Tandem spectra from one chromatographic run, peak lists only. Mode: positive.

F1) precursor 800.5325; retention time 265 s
# big peaks, above 25% of base peak
782.562, 184.074
# mid-size peaks, 5-25%
720.529
# small peaks, below 5%
740.497, 392.292, 59.064

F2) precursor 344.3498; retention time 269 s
# big peaks, above 25% of base peak
344.350, 327.078, 327.008
# mid-size peaks, 5-25%
327.194, 251.045, 251.000, 215.025, 174.989, 100.112, 98.984

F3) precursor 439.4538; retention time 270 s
# big peaks, above 25% of base peak
439.451, 340.208, 101.115, 100.114
# mid-size peaks, 5-25%
338.171, 269.161, 214.963, 197.122, 102.128, 88.110

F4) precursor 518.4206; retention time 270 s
# big peaks, above 25% of base peak
518.416, 417.155, 360.328, 100.114
# mid-size peaks, 5-25%
501.325, 458.298, 458.282, 417.257, 361.185, 180.974

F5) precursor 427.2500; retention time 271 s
# big peaks, above 25% of base peak
427.253, 179.002
# mid-size peaks, 5-25%
247.070, 164.984, 100.111
# small peaks, below 5%
247.054, 194.996, 101.118, 83.090

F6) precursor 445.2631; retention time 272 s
# big peaks, above 25% of base peak
427.257, 178.997, 164.988
# mid-size peaks, 5-25%
428.382, 427.234, 384.893, 338.907, 296.996, 247.063

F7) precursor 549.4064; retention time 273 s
# big peaks, above 25% of base peak
549.411
# mid-size peaks, 5-25%
489.246, 469.352, 411.301, 349.250, 283.209, 171.118
# small peaks, below 5%
225.163, 211.148, 157.103

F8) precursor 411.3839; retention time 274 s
# big peaks, above 25% of base peak
411.380, 109.103
# mid-size peaks, 5-25%
393.374, 353.217, 324.195, 310.162, 267.265, 127.111, 100.111, 67.056

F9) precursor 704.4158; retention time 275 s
# big peaks, above 25% of base peak
644.296, 605.323
# mid-size peaks, 5-25%
643.293, 605.287
# small peaks, below 5%
84.082

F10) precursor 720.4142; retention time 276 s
# big peaks, above 25% of base peak
720.413
# mid-size peaks, 5-25%
621.309, 100.114
# small peaks, below 5%
718.115, 565.245, 509.187, 83.088

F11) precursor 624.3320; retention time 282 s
# big peaks, above 25% of base peak
568.256, 512.191, 511.191
# mid-size peaks, 5-25%
567.250, 510.184, 456.128, 455.125, 337.180, 224.054, 223.052

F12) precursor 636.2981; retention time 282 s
# big peaks, above 25% of base peak
621.306, 565.240
# mid-size peaks, 5-25%
619.311, 337.156
# small peaks, below 5%
619.290, 563.235

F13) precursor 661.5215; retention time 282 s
# big peaks, above 25% of base peak
661.527, 184.072
# small peaks, below 5%
601.460, 125.003

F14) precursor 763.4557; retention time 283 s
# big peaks, above 25% of base peak
763.453, 143.155
# mid-size peaks, 5-25%
703.302, 143.118
# small peaks, below 5%
722.242, 643.275

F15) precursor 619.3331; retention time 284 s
# big peaks, above 25% of base peak
563.229, 507.173, 496.886, 337.149, 281.102

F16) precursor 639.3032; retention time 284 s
# big peaks, above 25% of base peak
622.312
# mid-size peaks, 5-25%
566.251, 510.188, 509.184, 454.126
# small peaks, below 5%
621.308, 565.247, 453.121, 336.180, 223.051

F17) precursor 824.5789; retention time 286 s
# big peaks, above 25% of base peak
824.574, 806.567
# mid-size peaks, 5-25%
184.073
# small peaks, below 5%
806.602, 765.456, 764.381, 742.575, 725.321, 704.301, 703.305

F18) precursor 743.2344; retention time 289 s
# big peaks, above 25% of base peak
743.240, 683.253
# mid-size peaks, 5-25%
716.501, 681.210, 681.046, 639.156, 621.087, 621.013, 585.103, 59.065

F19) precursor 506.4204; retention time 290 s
# big peaks, above 25% of base peak
88.114, 88.077
# mid-size peaks, 5-25%
446.376, 407.117
# small peaks, below 5%
471.236, 471.214, 423.234, 419.331, 200.938, 100.114

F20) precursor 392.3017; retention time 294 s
# big peaks, above 25% of base peak
150.027, 149.023
# mid-size peaks, 5-25%
280.161, 168.039, 167.033
# small peaks, below 5%
279.162, 271.944, 261.151, 113.133, 71.087

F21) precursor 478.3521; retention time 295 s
# big peaks, above 25% of base peak
478.347, 88.114, 88.078
# mid-size peaks, 5-25%
433.344, 59.068

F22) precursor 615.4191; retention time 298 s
# big peaks, above 25% of base peak
615.419
# mid-size peaks, 5-25%
100.113
# small peaks, below 5%
571.279, 556.169, 555.297, 555.219, 490.055, 282.015, 59.064

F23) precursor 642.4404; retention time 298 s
# big peaks, above 25% of base peak
625.409, 625.318
# mid-size peaks, 5-25%
642.434, 624.370, 601.450, 580.279, 105.069
# small peaks, below 5%
625.458, 624.329, 129.052

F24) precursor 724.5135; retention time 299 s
# big peaks, above 25% of base peak
724.519
# mid-size peaks, 5-25%
683.228, 625.409
# small peaks, below 5%
707.375, 625.450, 513.429, 119.084, 102.131, 101.113, 100.110

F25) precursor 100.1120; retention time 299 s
# big peaks, above 25% of base peak
100.114, 83.088, 55.058
# small peaks, below 5%
53.042

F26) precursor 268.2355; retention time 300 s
# big peaks, above 25% of base peak
268.237, 251.141, 209.164, 167.160, 143.153, 108.075
# mid-size peaks, 5-25%
152.110, 126.095, 98.986, 84.084

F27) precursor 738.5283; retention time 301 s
# big peaks, above 25% of base peak
738.519
# mid-size peaks, 5-25%
697.524, 638.455, 514.479, 184.074
# small peaks, below 5%
639.461, 185.081, 118.121, 100.115, 88.115

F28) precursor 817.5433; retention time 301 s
# big peaks, above 25% of base peak
817.545, 688.397
# mid-size peaks, 5-25%
800.525, 744.458, 632.333, 576.271, 526.293, 470.233, 219.175, 163.113

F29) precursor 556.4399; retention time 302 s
# big peaks, above 25% of base peak
556.437, 539.344, 371.239
# mid-size peaks, 5-25%
371.212, 177.114, 133.085, 113.101
# small peaks, below 5%
113.105

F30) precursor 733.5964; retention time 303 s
# big peaks, above 25% of base peak
675.543, 184.073
# mid-size peaks, 5-25%
733.596

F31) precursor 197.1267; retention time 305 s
# big peaks, above 25% of base peak
113.038
# mid-size peaks, 5-25%
114.954, 71.942, 54.939
# small peaks, below 5%
113.950

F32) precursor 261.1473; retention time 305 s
# big peaks, above 25% of base peak
160.032, 158.998, 139.999, 99.977, 98.977
# mid-size peaks, 5-25%
220.061, 200.060, 159.996, 159.031

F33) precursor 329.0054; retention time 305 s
# big peaks, above 25% of base peak
174.992, 98.985
# mid-size peaks, 5-25%
176.999, 176.986

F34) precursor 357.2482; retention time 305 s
# big peaks, above 25% of base peak
357.247, 348.237, 162.939, 118.919
# mid-size peaks, 5-25%
236.234, 184.086, 162.950, 104.108, 67.057
# small peaks, below 5%
100.112

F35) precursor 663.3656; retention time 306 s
# big peaks, above 25% of base peak
663.371
# mid-size peaks, 5-25%
59.062

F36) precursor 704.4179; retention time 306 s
# big peaks, above 25% of base peak
704.423, 669.190, 644.298, 617.181, 100.113
# mid-size peaks, 5-25%
357.070, 343.012, 220.184
# small peaks, below 5%
55.059

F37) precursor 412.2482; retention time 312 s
# big peaks, above 25% of base peak
412.254, 100.113
# mid-size peaks, 5-25%
297.276, 83.088
# small peaks, below 5%
156.144

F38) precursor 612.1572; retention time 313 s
# big peaks, above 25% of base peak
612.160, 595.138, 355.070, 297.085, 281.051
# mid-size peaks, 5-25%
373.074, 266.992, 223.066, 207.031

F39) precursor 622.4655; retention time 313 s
# big peaks, above 25% of base peak
622.469, 399.327
# mid-size peaks, 5-25%
587.429, 523.262, 510.199, 417.333, 381.315, 339.302, 313.286, 227.147

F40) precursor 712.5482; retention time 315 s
# big peaks, above 25% of base peak
712.539, 701.556, 664.464, 540.477, 184.073
# mid-size peaks, 5-25%
664.498, 500.483
# small peaks, below 5%
683.009, 677.536, 518.501

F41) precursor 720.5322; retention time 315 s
# big peaks, above 25% of base peak
720.535, 621.348
# mid-size peaks, 5-25%
100.113
# small peaks, below 5%
518.494, 500.486

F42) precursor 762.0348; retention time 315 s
# big peaks, above 25% of base peak
762.033, 732.035, 724.543, 723.539, 703.570, 701.570, 664.473, 184.073
# mid-size peaks, 5-25%
732.008, 702.485

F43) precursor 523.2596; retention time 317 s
# big peaks, above 25% of base peak
523.261, 159.081
# mid-size peaks, 5-25%
215.087, 144.056, 131.087, 107.051
# small peaks, below 5%
159.022, 145.066, 141.072, 117.073

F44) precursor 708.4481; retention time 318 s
# big peaks, above 25% of base peak
708.445, 621.348
# mid-size peaks, 5-25%
88.113
# small peaks, below 5%
415.186

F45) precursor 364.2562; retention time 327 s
# big peaks, above 25% of base peak
364.255, 162.943
# mid-size peaks, 5-25%
355.242, 287.147, 281.190, 263.157, 250.251, 166.058
# small peaks, below 5%
100.113

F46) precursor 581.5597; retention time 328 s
# big peaks, above 25% of base peak
482.455, 464.451, 264.269
# mid-size peaks, 5-25%
581.559
# small peaks, below 5%
546.502, 537.482, 446.453, 282.275, 252.279, 100.113

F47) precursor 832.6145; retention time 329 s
# big peaks, above 25% of base peak
774.562
# mid-size peaks, 5-25%
647.449, 184.073
# small peaks, below 5%
750.559, 728.501, 692.449, 687.480, 647.504, 563.362

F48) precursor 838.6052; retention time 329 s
# big peaks, above 25% of base peak
780.552
# mid-size peaks, 5-25%
838.604, 184.073

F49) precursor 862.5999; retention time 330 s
# big peaks, above 25% of base peak
804.552
# mid-size peaks, 5-25%
862.600, 184.073
# small peaks, below 5%
777.510

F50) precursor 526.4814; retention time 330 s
# big peaks, above 25% of base peak
526.479
# mid-size peaks, 5-25%
100.114
# small peaks, below 5%
88.113, 85.032, 83.088, 55.057

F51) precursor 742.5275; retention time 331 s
# big peaks, above 25% of base peak
683.478, 559.488, 184.074
# mid-size peaks, 5-25%
731.557, 730.557, 682.481, 558.478
# small peaks, below 5%
740.147

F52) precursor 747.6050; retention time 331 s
# big peaks, above 25% of base peak
747.600, 689.557, 184.073
# small peaks, below 5%
742.555, 741.551, 729.588, 693.443, 683.473, 682.483, 558.484

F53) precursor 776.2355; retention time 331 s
# big peaks, above 25% of base peak
776.231, 749.553, 730.547, 717.444, 617.181, 593.450, 371.099, 355.070, 281.048, 184.073

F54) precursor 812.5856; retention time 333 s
# big peaks, above 25% of base peak
812.583, 754.537
# mid-size peaks, 5-25%
752.524, 627.528, 184.074
# small peaks, below 5%
752.497, 576.503

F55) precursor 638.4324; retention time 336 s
# big peaks, above 25% of base peak
621.310, 509.179, 88.114
# mid-size peaks, 5-25%
565.249, 551.322, 495.268, 279.114, 88.077
# small peaks, below 5%
453.117, 223.054

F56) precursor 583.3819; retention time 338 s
# big peaks, above 25% of base peak
583.385, 219.173

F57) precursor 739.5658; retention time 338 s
# big peaks, above 25% of base peak
739.566
# mid-size peaks, 5-25%
680.499, 556.503, 184.072
# small peaks, below 5%
704.531, 598.501, 598.470, 555.497, 185.083, 146.982

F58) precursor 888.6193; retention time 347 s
# big peaks, above 25% of base peak
888.631, 830.571
# mid-size peaks, 5-25%
628.537, 184.073
# small peaks, below 5%
870.609, 828.549, 703.566, 627.518

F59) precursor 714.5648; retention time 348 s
# big peaks, above 25% of base peak
703.574, 666.484, 184.074
# mid-size peaks, 5-25%
573.491, 542.489
# small peaks, below 5%
520.511

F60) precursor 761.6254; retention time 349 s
# big peaks, above 25% of base peak
703.575, 184.074
# mid-size peaks, 5-25%
761.624

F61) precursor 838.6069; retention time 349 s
# big peaks, above 25% of base peak
780.554
# mid-size peaks, 5-25%
838.603, 184.074

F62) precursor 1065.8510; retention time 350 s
# big peaks, above 25% of base peak
1065.847, 725.555, 703.578
# mid-size peaks, 5-25%
666.489, 184.072
# small peaks, below 5%
886.649, 726.557, 704.588, 704.559, 542.493

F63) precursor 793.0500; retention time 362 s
# big peaks, above 25% of base peak
734.558, 705.591, 604.541, 603.537, 184.073
# mid-size peaks, 5-25%
779.551, 756.527, 755.509, 651.533, 370.366

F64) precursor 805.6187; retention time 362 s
# big peaks, above 25% of base peak
805.616, 184.073
# mid-size peaks, 5-25%
782.572, 746.483, 622.502
# small peaks, below 5%
803.999, 787.599, 645.479, 622.483, 621.478

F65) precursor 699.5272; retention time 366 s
# big peaks, above 25% of base peak
682.473
# mid-size peaks, 5-25%
119.086
# small peaks, below 5%
548.404, 120.089

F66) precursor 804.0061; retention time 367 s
# big peaks, above 25% of base peak
784.576, 783.573, 782.567, 745.476, 184.073
# mid-size peaks, 5-25%
758.573, 621.485, 185.076
# small peaks, below 5%
782.656, 146.981

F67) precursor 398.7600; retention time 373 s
# big peaks, above 25% of base peak
319.192
# mid-size peaks, 5-25%
398.761, 295.193
# small peaks, below 5%
125.001, 97.975

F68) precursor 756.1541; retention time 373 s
# big peaks, above 25% of base peak
184.072
# mid-size peaks, 5-25%
731.601
# small peaks, below 5%
124.996

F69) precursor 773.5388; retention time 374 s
# big peaks, above 25% of base peak
773.535
# mid-size peaks, 5-25%
764.579, 389.269, 388.273, 386.279, 385.275, 185.078, 184.067
# small peaks, below 5%
198.085

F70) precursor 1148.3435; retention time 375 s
# big peaks, above 25% of base peak
780.548, 758.567
# mid-size peaks, 5-25%
1148.344, 721.479, 184.075
# small peaks, below 5%
781.548, 759.568, 597.486

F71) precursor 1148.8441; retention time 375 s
# big peaks, above 25% of base peak
1148.839, 781.557, 780.549, 759.569, 758.566
# mid-size peaks, 5-25%
721.471, 597.488, 184.074
# small peaks, below 5%
781.518, 597.468

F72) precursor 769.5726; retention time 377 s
# big peaks, above 25% of base peak
580.539
# mid-size peaks, 5-25%
758.571, 752.554, 579.536, 184.074

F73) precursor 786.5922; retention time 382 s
# big peaks, above 25% of base peak
786.588
# mid-size peaks, 5-25%
186.078, 185.076, 184.073
# small peaks, below 5%
784.080, 125.001

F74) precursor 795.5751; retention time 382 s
# big peaks, above 25% of base peak
795.578, 784.582
# mid-size peaks, 5-25%
785.587, 747.490, 654.552, 623.502, 184.075
# small peaks, below 5%
606.562, 601.526, 502.332

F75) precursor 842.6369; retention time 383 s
# big peaks, above 25% of base peak
784.586
# mid-size peaks, 5-25%
842.632, 184.073

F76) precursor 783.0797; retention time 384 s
# big peaks, above 25% of base peak
184.073
# mid-size peaks, 5-25%
780.554, 759.567
# small peaks, below 5%
783.069, 781.558, 758.568, 185.075, 125.001

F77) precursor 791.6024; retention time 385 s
# big peaks, above 25% of base peak
650.521, 606.554, 184.074
# mid-size peaks, 5-25%
605.553, 185.076
# small peaks, below 5%
551.335

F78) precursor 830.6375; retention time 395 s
# big peaks, above 25% of base peak
830.630, 772.581, 184.072
# mid-size peaks, 5-25%
771.491, 743.571, 647.501
# small peaks, below 5%
625.511, 483.371, 227.127, 185.078

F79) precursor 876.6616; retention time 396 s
# big peaks, above 25% of base peak
818.601, 761.585
# mid-size peaks, 5-25%
876.670, 794.563, 778.659, 760.594, 734.572, 184.073
# small peaks, below 5%
793.601, 777.544

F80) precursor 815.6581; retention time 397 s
# big peaks, above 25% of base peak
815.653, 184.074
# mid-size peaks, 5-25%
757.619, 756.509, 630.557
# small peaks, below 5%
797.660, 756.487, 632.509, 186.077, 185.075

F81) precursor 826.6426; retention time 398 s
# big peaks, above 25% of base peak
768.591
# mid-size peaks, 5-25%
766.589, 184.073
# small peaks, below 5%
808.687, 743.590, 727.548, 264.265

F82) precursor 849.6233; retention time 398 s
# big peaks, above 25% of base peak
849.615, 762.590, 761.593
# mid-size peaks, 5-25%
184.073
# small peaks, below 5%
760.605, 750.571, 609.539, 185.077

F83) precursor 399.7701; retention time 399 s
# big peaks, above 25% of base peak
399.769, 321.211
# mid-size peaks, 5-25%
295.194
# small peaks, below 5%
163.012, 162.946, 86.096

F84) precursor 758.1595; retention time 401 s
# big peaks, above 25% of base peak
184.074
# small peaks, below 5%
185.075, 125.000

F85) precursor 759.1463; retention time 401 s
# big peaks, above 25% of base peak
184.073
# mid-size peaks, 5-25%
185.076
# small peaks, below 5%
125.000

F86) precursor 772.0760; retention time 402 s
# big peaks, above 25% of base peak
760.584, 184.073
# mid-size peaks, 5-25%
772.076, 761.588, 185.076
# small peaks, below 5%
724.493, 723.483, 599.496, 124.999

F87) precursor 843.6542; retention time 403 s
# big peaks, above 25% of base peak
835.601, 834.600, 760.582, 184.073
# mid-size peaks, 5-25%
785.589, 784.534
# small peaks, below 5%
658.587

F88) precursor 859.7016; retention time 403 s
# big peaks, above 25% of base peak
760.585
# mid-size peaks, 5-25%
800.523, 184.074
# small peaks, below 5%
859.709, 799.530, 786.596, 676.528

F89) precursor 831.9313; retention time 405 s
# big peaks, above 25% of base peak
811.598, 810.606, 184.074
# mid-size peaks, 5-25%
787.595, 786.623, 773.616, 772.564, 744.609, 638.481, 484.382

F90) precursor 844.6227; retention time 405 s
# big peaks, above 25% of base peak
844.630, 786.600
# mid-size peaks, 5-25%
184.073

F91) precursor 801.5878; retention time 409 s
# big peaks, above 25% of base peak
792.625, 786.598, 603.517, 219.174, 184.074
# mid-size peaks, 5-25%
793.623, 792.590, 775.623, 633.556, 609.527

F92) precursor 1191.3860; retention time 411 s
# big peaks, above 25% of base peak
1191.390, 810.596, 809.585, 808.581, 787.601, 786.599
# mid-size peaks, 5-25%
788.608, 750.510, 749.512, 184.073

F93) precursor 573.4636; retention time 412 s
# big peaks, above 25% of base peak
573.469, 555.461, 177.164
# mid-size peaks, 5-25%
537.450, 449.342, 419.344, 401.322, 365.278, 173.132, 159.119

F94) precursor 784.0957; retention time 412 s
# big peaks, above 25% of base peak
184.074
# mid-size peaks, 5-25%
780.546, 185.076
# small peaks, below 5%
758.584, 124.999

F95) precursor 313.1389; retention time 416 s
# big peaks, above 25% of base peak
313.141, 149.023, 91.056
# mid-size peaks, 5-25%
205.093
# small peaks, below 5%
205.075, 121.034

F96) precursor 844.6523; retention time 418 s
# big peaks, above 25% of base peak
844.645, 786.600
# mid-size peaks, 5-25%
184.073
# small peaks, below 5%
745.561, 604.537

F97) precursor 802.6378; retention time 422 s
# big peaks, above 25% of base peak
744.590, 184.073
# mid-size peaks, 5-25%
769.584, 768.583, 186.079, 185.078
# small peaks, below 5%
770.619, 770.588, 749.481, 359.260

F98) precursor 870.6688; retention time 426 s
# big peaks, above 25% of base peak
870.656, 812.615
# mid-size peaks, 5-25%
184.072

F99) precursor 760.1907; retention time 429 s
# big peaks, above 25% of base peak
184.073
# small peaks, below 5%
741.622, 185.076, 125.000

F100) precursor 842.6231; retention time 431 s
# big peaks, above 25% of base peak
784.581, 783.531, 659.543, 184.074
# mid-size peaks, 5-25%
786.608, 786.577, 782.605, 755.572, 657.562, 185.074

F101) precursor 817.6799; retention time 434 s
# big peaks, above 25% of base peak
817.671
# mid-size peaks, 5-25%
759.638, 759.585, 184.074
# small peaks, below 5%
788.098, 758.610, 758.588, 758.513, 634.601, 465.350

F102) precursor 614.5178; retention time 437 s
# big peaks, above 25% of base peak
614.518
# mid-size peaks, 5-25%
579.365, 563.329, 281.007, 100.113
# small peaks, below 5%
563.357, 551.307, 369.341, 295.032, 252.982

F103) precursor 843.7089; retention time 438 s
# big peaks, above 25% of base peak
787.607, 785.649
# mid-size peaks, 5-25%
184.074
# small peaks, below 5%
786.609

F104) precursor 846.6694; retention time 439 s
# big peaks, above 25% of base peak
788.615
# mid-size peaks, 5-25%
184.074

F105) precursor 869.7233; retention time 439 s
# big peaks, above 25% of base peak
811.665
# mid-size peaks, 5-25%
869.711, 811.595, 184.074
# small peaks, below 5%
793.649, 786.588

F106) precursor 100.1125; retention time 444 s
# big peaks, above 25% of base peak
100.114, 83.088, 55.058
# small peaks, below 5%
53.042

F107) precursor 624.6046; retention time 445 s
# big peaks, above 25% of base peak
624.601
# mid-size peaks, 5-25%
606.613, 589.535, 589.505, 525.534, 507.540, 59.063
# small peaks, below 5%
606.589, 589.493, 327.262

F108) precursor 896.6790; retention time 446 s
# big peaks, above 25% of base peak
838.630
# mid-size peaks, 5-25%
837.565, 184.073

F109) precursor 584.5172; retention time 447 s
# big peaks, above 25% of base peak
549.487
# mid-size peaks, 5-25%
584.523, 339.290, 313.277, 311.260, 285.242
# small peaks, below 5%
567.496

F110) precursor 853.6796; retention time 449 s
# big peaks, above 25% of base peak
795.620, 794.601, 794.516, 793.519, 754.574, 670.613, 184.073
# mid-size peaks, 5-25%
790.659, 736.562, 392.296

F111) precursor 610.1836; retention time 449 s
# big peaks, above 25% of base peak
610.183, 355.070
# mid-size peaks, 5-25%
400.986, 281.051, 266.999, 221.085
# small peaks, below 5%
575.502, 489.059, 415.039, 326.964

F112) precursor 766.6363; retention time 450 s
# big peaks, above 25% of base peak
625.553, 406.308, 361.276, 184.073
# mid-size peaks, 5-25%
581.544, 580.542, 484.288, 321.316, 100.113
# small peaks, below 5%
269.231

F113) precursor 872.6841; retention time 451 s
# big peaks, above 25% of base peak
814.631
# mid-size peaks, 5-25%
184.074
# small peaks, below 5%
813.580, 799.671

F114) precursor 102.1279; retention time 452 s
# big peaks, above 25% of base peak
102.130, 60.048
# mid-size peaks, 5-25%
74.099, 60.085, 58.069
# small peaks, below 5%
72.083, 56.060

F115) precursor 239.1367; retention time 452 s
# big peaks, above 25% of base peak
239.138, 197.087, 163.075, 105.035
# mid-size peaks, 5-25%
155.041, 127.048, 105.042, 59.050
# small peaks, below 5%
84.086

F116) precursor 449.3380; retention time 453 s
# big peaks, above 25% of base peak
419.312
# mid-size peaks, 5-25%
410.307, 366.168, 350.353, 262.248, 162.943, 59.064
# small peaks, below 5%
222.016, 184.076, 118.917

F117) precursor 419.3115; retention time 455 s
# big peaks, above 25% of base peak
419.308
# mid-size peaks, 5-25%
410.309, 262.247, 162.949, 149.019
# small peaks, below 5%
222.017, 162.938, 149.031, 118.924, 71.091

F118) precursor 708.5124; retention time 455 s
# big peaks, above 25% of base peak
708.512, 663.453, 607.391
# mid-size peaks, 5-25%
667.240, 551.326, 495.267
# small peaks, below 5%
439.208

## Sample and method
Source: Homo sapiens
Sample: treatment: rest; method: reversed-phase LC-MS, positive mode, QTOF; clinical group: scleroderma with PAH; material: plasma
Data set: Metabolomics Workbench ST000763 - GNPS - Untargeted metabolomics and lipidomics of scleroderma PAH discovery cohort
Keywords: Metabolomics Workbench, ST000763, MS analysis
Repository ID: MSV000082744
